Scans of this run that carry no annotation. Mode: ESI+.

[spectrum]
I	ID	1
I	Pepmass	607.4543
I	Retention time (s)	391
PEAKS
607.4517 <100>
605.4199 <37>
353.2299 <11>
409.2930 <10>
181.0816 <8>
604.4987 <7>
437.3256 <6>
433.3267 <6>
447.3401 <5>
573.4030 <5>
363.1714 <4>
396.2821 <4>
393.2532 <4>

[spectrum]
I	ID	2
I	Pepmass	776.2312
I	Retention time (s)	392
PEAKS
355.0698 <100>
299.0622 <44>
359.0273 <43>
356.0698 <35>
371.1013 <29>
223.0617 <28>
429.0908 <25>
285.0108 <22>
773.6650 <22>
357.0660 <21>
300.0603 <16>
225.0445 <15>
281.0502 <12>
167.0549 <11>
277.2169 <10>
446.1239 <10>
391.2802 <10>
360.0294 <10>

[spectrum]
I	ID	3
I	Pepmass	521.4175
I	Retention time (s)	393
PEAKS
521.4171 <100>
197.1135 <31>
391.2809 <21>
309.2033 <15>
479.3662 <9>
519.3765 <7>
347.2927 <6>
198.1147 <4>
299.0589 <3>
310.2102 <3>
195.0975 <3>
348.2967 <3>
153.1302 <2>
279.1250 <2>
392.2860 <2>
183.0959 <2>
337.1573 <2>
409.2162 <2>

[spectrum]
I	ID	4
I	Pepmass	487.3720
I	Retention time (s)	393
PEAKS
209.0790 <100>
181.0825 <74>
223.0916 <74>
221.1145 <72>
255.1168 <57>
485.4967 <47>
485.3551 <46>

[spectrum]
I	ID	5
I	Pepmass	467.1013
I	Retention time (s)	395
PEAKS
467.1010 <100>
366.3710 <38>
282.2805 <10>
223.0945 <6>
367.3734 <6>
181.0804 <6>
209.0730 <5>
283.2838 <4>
300.2828 <4>
207.0984 <4>
281.1342 <4>
219.1378 <3>
301.0616 <3>
333.2088 <3>
465.2351 <3>
351.1757 <3>
249.1076 <3>
337.1653 <3>

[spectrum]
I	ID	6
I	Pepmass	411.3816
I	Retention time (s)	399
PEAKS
340.3573 <100>
341.3596 <24>
354.3723 <24>
285.0071 <7>
189.1247 <6>
190.1294 <5>
149.0928 <4>
286.0139 <3>
342.3601 <3>

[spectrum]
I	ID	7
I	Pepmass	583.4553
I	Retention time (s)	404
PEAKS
583.4543 <100>
317.2089 <18>
282.2825 <8>
300.2954 <8>
193.0794 <7>
581.2648 <6>
581.2975 <6>
581.4324 <6>
305.1705 <5>
251.1296 <5>
245.2267 <4>
581.3604 <4>

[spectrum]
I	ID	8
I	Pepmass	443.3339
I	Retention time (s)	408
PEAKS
368.3881 <100>
443.3340 <69>
369.3916 <17>
253.1040 <3>
408.4297 <2>
441.2909 <2>
193.0806 <2>
237.1104 <2>

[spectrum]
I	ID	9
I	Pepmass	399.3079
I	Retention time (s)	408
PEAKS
399.3073 <100>
237.1139 <7>
355.3740 <7>
185.1325 <5>
193.0862 <5>

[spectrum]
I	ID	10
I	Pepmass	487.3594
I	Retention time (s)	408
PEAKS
487.3603 <100>
408.4194 <38>
231.1319 <25>
409.4233 <7>
301.2128 <6>
485.3652 <5>
232.1388 <5>
305.1581 <4>
149.1318 <4>
209.0762 <3>

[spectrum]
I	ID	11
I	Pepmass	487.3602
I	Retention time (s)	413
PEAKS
487.3623 <100>
408.4250 <4>
485.3621 <3>

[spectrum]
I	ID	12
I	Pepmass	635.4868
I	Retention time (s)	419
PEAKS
635.4869 <100>
633.4500 <23>
381.2612 <9>
423.3083 <9>
451.3406 <8>
367.2490 <7>
437.3215 <6>
633.3448 <5>
405.2959 <4>
211.1275 <4>
277.2122 <3>
601.4437 <3>
183.0961 <3>
433.3315 <3>
465.3694 <3>

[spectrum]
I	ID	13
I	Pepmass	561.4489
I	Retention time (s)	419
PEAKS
561.4474 <100>
559.3889 <29>
239.1637 <25>
253.1745 <24>
559.4271 <23>
265.2490 <19>
559.5051 <16>

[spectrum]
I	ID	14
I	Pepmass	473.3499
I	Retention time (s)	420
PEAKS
473.3450 <100>
471.3248 <9>
394.4110 <6>
195.0992 <5>

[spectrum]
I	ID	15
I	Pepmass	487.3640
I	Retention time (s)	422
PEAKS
487.3598 <100>

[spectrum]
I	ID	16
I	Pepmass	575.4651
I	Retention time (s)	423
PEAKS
573.4572 <100>
325.2093 <40>
295.2259 <39>
573.3943 <39>
295.1521 <33>
572.4169 <31>

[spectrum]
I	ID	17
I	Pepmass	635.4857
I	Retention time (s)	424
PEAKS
635.4870 <100>
633.4546 <49>
381.2654 <13>
367.2460 <13>
423.3105 <8>
451.3371 <7>
283.1186 <6>
321.1274 <6>
197.0732 <5>
433.3344 <5>

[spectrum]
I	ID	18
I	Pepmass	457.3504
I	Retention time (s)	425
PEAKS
457.3495 <100>
396.4216 <10>
455.3441 <7>
181.0825 <5>

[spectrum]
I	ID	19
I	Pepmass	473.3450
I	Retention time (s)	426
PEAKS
473.3452 <100>
396.4186 <99>
397.4213 <33>
326.3449 <7>
471.3192 <6>
398.4254 <5>

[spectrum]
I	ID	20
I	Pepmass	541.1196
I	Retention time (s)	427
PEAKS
541.1201 <100>
301.0576 <2>
299.0626 <1>
149.0434 <1>
300.0619 <1>
302.0610 <1>
283.0472 <1>
167.0514 <1>
150.0420 <1>
361.0280 <1>

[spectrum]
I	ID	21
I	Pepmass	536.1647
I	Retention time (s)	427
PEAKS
299.0607 <100>
167.0537 <35>
149.0429 <34>
300.0614 <33>
281.0497 <23>
344.9751 <21>
415.0367 <17>
301.0582 <15>
359.0276 <13>
225.0421 <12>
147.0643 <12>
239.0925 <11>
282.0518 <6>
416.0361 <6>
326.9636 <6>
283.0363 <6>
346.9738 <5>
360.0310 <4>

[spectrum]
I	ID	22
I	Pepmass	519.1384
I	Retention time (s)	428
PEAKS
299.0599 <100>
517.3693 <32>
149.0435 <30>
300.0614 <29>
167.0535 <27>
281.0498 <27>
344.9751 <19>
225.0408 <15>
301.0576 <15>
239.0932 <13>
283.0311 <12>
168.0543 <11>
147.0635 <10>
345.9779 <8>
282.0521 <8>
359.0266 <8>
326.9636 <7>
150.0435 <6>

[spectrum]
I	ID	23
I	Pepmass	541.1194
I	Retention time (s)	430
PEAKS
541.1193 <100>
301.0555 <5>
299.0598 <4>
300.0580 <3>
361.0285 <3>
283.0450 <3>
181.0822 <3>
167.0551 <3>
417.0359 <2>
237.1080 <2>
235.1341 <2>
418.0343 <2>
296.1552 <1>

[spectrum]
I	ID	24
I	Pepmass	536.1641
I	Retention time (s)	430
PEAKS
299.0607 <100>
167.0536 <46>
149.0438 <38>
300.0602 <32>
344.9737 <27>
281.0479 <26>
415.0344 <23>
301.0571 <18>
533.4153 <17>
359.0276 <16>
225.0427 <15>
385.3037 <14>
223.0588 <12>
416.0409 <11>
282.0528 <10>
350.3401 <9>
193.0816 <8>
239.0951 <8>

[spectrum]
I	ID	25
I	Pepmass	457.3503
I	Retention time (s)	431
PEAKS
457.3479 <100>
181.0858 <7>
251.1206 <6>
209.0806 <6>
455.3286 <5>

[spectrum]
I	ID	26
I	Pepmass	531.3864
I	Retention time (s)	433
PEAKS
531.3865 <100>
529.3425 <3>
181.0804 <3>
193.0804 <3>
251.1268 <2>

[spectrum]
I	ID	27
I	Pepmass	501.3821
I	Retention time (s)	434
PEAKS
501.3759 <100>
385.3052 <34>
386.3090 <8>
499.3729 <6>
179.0659 <4>
159.0360 <4>
367.3578 <4>

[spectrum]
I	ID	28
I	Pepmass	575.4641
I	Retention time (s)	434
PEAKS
575.4625 <100>
253.1790 <31>
251.1592 <23>
345.2715 <19>
255.1180 <18>
573.3793 <17>
573.3318 <16>
211.0906 <13>
293.1341 <13>
573.4768 <13>

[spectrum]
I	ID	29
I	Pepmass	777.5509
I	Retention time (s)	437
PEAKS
777.5495 <100>
491.3388 <27>
465.3167 <26>
774.6670 <19>
621.4387 <14>
775.6697 <13>
309.2052 <12>
492.3390 <10>
647.4586 <9>
622.4392 <8>
335.2188 <7>
773.6638 <7>
466.3226 <6>
773.5801 <5>
179.1061 <4>
237.1106 <4>

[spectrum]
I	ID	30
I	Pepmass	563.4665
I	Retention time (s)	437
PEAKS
561.3973 <100>
563.4625 <68>
239.1607 <31>
347.2835 <7>
209.0823 <6>
179.0672 <6>
193.0833 <5>
391.2405 <5>
225.1389 <5>
311.1451 <5>

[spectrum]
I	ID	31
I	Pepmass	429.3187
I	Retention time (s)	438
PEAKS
429.3188 <100>
368.3892 <32>
369.3950 <9>
427.3080 <7>
370.3979 <4>
367.3616 <4>

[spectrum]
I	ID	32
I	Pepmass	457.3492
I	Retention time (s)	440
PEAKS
457.3496 <100>
456.3398 <5>

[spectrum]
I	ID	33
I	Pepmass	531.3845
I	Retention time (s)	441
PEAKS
531.3876 <100>
166.0853 <15>
529.3382 <4>
181.0840 <3>
237.2215 <3>
529.4594 <3>
167.0897 <3>
149.1278 <3>
491.4239 <3>
224.1992 <3>

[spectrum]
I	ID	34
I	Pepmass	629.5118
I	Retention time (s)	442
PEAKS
629.5117 <100>
321.2377 <36>
322.2465 <6>
237.1101 <4>
295.1520 <4>
195.1004 <4>
627.5214 <4>
309.1277 <3>
331.2652 <3>
253.0990 <3>
627.3325 <3>
357.0628 <3>

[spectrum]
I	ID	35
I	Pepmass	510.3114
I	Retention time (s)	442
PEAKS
510.3121 <100>
248.1637 <53>
249.1677 <8>
398.1869 <7>
399.1893 <2>
254.2451 <1>
266.1721 <1>
150.0892 <1>
371.2879 <1>

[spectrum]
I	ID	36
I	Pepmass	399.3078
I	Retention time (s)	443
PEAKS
399.3070 <100>
396.4174 <12>
397.4277 <11>
340.3555 <6>
284.2951 <3>

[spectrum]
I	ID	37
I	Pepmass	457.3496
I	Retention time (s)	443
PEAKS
457.3482 <100>
209.0789 <4>

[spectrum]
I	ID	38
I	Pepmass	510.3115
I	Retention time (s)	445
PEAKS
510.3113 <100>
248.1635 <77>
324.3214 <15>
342.3322 <14>
249.1673 <12>
410.4348 <9>
226.2133 <7>
254.2457 <7>
325.3232 <7>
327.1958 <5>
398.1884 <5>

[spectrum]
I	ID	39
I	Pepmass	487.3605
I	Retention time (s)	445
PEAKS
410.4357 <100>
411.4376 <32>
487.3622 <21>
412.4400 <4>
340.3567 <3>

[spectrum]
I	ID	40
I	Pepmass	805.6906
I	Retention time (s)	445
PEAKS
805.6899 <100>
802.6918 <3>
410.4288 <2>
355.2638 <2>
803.6125 <2>
197.0748 <2>

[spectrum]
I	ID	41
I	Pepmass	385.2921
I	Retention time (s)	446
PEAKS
383.4076 <100>
382.4049 <92>
385.2904 <17>
382.3385 <1>
383.2383 <1>
255.1172 <1>
355.3698 <1>

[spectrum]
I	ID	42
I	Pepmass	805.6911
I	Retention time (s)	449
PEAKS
805.6929 <100>
802.7071 <2>
803.6076 <2>
237.1046 <2>
209.0768 <1>

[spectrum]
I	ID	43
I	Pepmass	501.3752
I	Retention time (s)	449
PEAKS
501.3743 <100>
209.0800 <5>

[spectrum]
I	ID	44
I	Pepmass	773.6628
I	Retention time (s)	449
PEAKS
773.6633 <100>
461.3587 <9>
519.4362 <6>
505.4183 <4>
462.3588 <3>

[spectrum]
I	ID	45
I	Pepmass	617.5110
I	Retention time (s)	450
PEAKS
617.5097 <100>
540.0035 <21>
558.0179 <15>
615.4504 <14>
195.0990 <10>
181.0855 <10>
615.5333 <9>
291.1606 <8>

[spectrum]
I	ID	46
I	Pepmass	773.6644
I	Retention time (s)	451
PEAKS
773.6647 <100>
397.3098 <87>
355.2637 <43>
398.3142 <30>
337.2521 <22>
245.1531 <16>
415.3210 <13>
461.3598 <12>
356.2701 <9>
319.2419 <7>
147.1178 <5>
227.1749 <4>
416.3230 <4>
519.4312 <4>
462.3709 <4>
213.1610 <3>
357.2686 <3>
505.4485 <3>

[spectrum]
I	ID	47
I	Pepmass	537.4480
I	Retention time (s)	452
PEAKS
537.4464 <100>
254.2483 <6>
350.3471 <6>
237.1082 <5>
535.3655 <4>
235.1272 <4>

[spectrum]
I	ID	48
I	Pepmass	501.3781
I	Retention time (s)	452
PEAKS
501.3778 <100>
499.3519 <7>
164.0800 <4>

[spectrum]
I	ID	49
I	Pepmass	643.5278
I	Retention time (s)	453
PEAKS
643.5280 <100>
321.2395 <29>
322.2413 <5>
345.2749 <3>
350.3170 <2>
341.2825 <2>
601.4776 <2>
602.4891 <2>
149.1332 <1>
323.2711 <1>
251.2337 <1>
641.5408 <1>
245.1888 <1>
359.2978 <1>
346.2794 <1>
323.2448 <1>
351.3145 <1>
169.1205 <1>

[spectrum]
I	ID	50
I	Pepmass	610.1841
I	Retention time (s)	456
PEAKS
355.0690 <100>
239.0934 <46>
285.0090 <41>
299.0604 <38>
356.0705 <36>
357.0668 <23>
167.0538 <18>
221.0829 <17>
418.9932 <16>
149.0435 <14>
300.0617 <12>
281.0493 <12>
286.0103 <11>
240.0948 <10>
415.0354 <9>
400.9835 <8>
344.9745 <8>
266.9991 <8>

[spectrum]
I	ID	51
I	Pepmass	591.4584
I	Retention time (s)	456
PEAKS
591.4589 <100>
477.3916 <15>
251.1242 <11>
589.4271 <6>
478.3951 <6>
252.1313 <1>
479.4006 <1>
269.1349 <1>

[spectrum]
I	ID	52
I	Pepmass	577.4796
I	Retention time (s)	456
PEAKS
575.4130 <100>
577.4797 <41>
461.4153 <4>
191.1786 <4>
575.3187 <4>
347.3404 <4>
307.1476 <4>

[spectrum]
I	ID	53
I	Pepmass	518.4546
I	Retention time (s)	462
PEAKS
518.4548 <100>
517.3703 <88>
518.3712 <42>
517.2985 <7>
518.2753 <5>

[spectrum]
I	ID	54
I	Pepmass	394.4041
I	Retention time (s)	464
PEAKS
394.4049 <100>
265.1071 <4>
163.0709 <3>
209.0784 <3>

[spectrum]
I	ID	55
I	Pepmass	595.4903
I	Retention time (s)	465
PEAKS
595.4925 <100>
331.2220 <18>
593.4637 <3>
592.4091 <3>
592.4722 <3>
255.1581 <3>
181.0837 <2>
191.0689 <2>
267.1183 <2>

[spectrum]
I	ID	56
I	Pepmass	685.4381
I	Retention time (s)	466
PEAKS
685.4381 <100>

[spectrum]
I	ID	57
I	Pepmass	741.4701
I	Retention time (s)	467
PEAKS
551.3289 <100>
607.3930 <98>
495.2663 <88>
663.4561 <60>
608.3970 <37>
552.3337 <37>
496.2708 <30>
664.4588 <29>
439.2051 <16>
609.4015 <7>
665.4617 <7>
553.3349 <6>
440.2068 <5>
497.2764 <4>
383.1452 <3>
685.4397 <2>
610.4031 <1>
666.4665 <1>

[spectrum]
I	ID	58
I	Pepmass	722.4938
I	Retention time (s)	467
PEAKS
685.4372 <100>
551.3299 <36>
607.3929 <36>
495.2664 <29>
663.4559 <21>
686.4410 <20>
552.3354 <15>
608.3963 <14>
664.4595 <10>
496.2703 <8>
439.2030 <6>
609.4008 <3>
553.3369 <2>
497.2749 <1>
665.4660 <1>
703.4504 <1>
440.2081 <1>

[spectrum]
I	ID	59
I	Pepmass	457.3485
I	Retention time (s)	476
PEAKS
457.3483 <100>
457.2397 <5>
457.2780 <5>

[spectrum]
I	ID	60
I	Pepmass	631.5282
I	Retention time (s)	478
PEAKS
631.5267 <100>
629.4561 <3>
628.5485 <2>
181.0807 <2>

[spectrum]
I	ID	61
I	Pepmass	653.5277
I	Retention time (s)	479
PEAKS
653.5336 <100>
651.5078 <14>
373.2710 <13>
650.4545 <9>
651.4464 <9>
153.1271 <8>
177.1580 <8>
279.1613 <7>
313.1889 <7>
265.2497 <7>
235.0965 <6>
311.1444 <5>
197.0849 <5>
295.1504 <5>

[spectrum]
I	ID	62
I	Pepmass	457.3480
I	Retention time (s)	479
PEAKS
457.3496 <100>
237.1053 <4>
195.0983 <4>
455.3322 <4>

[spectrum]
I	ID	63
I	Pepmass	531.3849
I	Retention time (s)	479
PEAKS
531.3856 <100>
529.4221 <3>
192.1331 <3>
529.3701 <2>

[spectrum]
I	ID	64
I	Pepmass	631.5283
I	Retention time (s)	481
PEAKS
631.5265 <100>
321.2404 <5>
629.5736 <5>

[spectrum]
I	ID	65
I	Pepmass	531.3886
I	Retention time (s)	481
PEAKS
531.3854 <100>
529.3655 <5>

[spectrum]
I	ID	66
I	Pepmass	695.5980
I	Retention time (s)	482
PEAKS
355.2607 <100>
356.2670 <26>
693.4732 <18>
386.3381 <17>
337.2534 <12>
319.2447 <5>
247.1660 <5>
227.1790 <5>

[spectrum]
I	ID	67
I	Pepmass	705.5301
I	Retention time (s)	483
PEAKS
705.5303 <100>
591.4612 <23>
251.1249 <20>
365.1946 <17>
477.3917 <9>
592.4639 <8>
478.3968 <3>
366.1970 <3>
252.1287 <2>
593.4703 <1>
269.1351 <1>

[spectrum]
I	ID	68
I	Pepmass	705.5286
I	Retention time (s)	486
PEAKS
705.5292 <100>
591.4601 <22>
251.1247 <20>
365.1930 <16>
477.3913 <9>
592.4641 <9>
366.1974 <5>
478.3945 <4>
252.1282 <3>
593.4664 <2>
383.2043 <1>
479.3988 <1>

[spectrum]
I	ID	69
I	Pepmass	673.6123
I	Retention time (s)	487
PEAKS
673.6098 <100>
361.3076 <9>
670.5795 <4>
376.3290 <3>
671.5114 <3>
671.6050 <3>

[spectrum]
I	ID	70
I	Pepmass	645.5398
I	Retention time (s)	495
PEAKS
323.2535 <100>
321.2317 <66>
645.5416 <38>

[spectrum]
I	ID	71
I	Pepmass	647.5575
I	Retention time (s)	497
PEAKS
647.5577 <100>
323.2533 <35>
265.2517 <18>
247.2391 <17>
645.5470 <8>
149.1295 <7>
339.3275 <6>
153.1269 <6>
163.1464 <5>
283.2583 <4>
313.3122 <4>
347.2953 <4>
213.1797 <4>
191.1817 <3>
324.2594 <3>
181.1595 <3>
185.1521 <3>
195.1714 <3>

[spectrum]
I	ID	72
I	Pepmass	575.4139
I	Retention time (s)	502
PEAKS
575.4128 <100>
573.4097 <7>

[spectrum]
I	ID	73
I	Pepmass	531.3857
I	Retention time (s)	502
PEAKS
531.3837 <100>
349.1918 <5>
529.3336 <3>

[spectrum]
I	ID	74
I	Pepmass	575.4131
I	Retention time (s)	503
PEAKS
575.4122 <100>
573.4156 <4>

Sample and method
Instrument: maXis
Material: synthetic acyl ester mixture with fatty acid C22:0
Method: LC-MS/MS, maXis Q-ToF, positive mode
Run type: standard
Title: Synthetic mixtures of acyl esters
MassIVE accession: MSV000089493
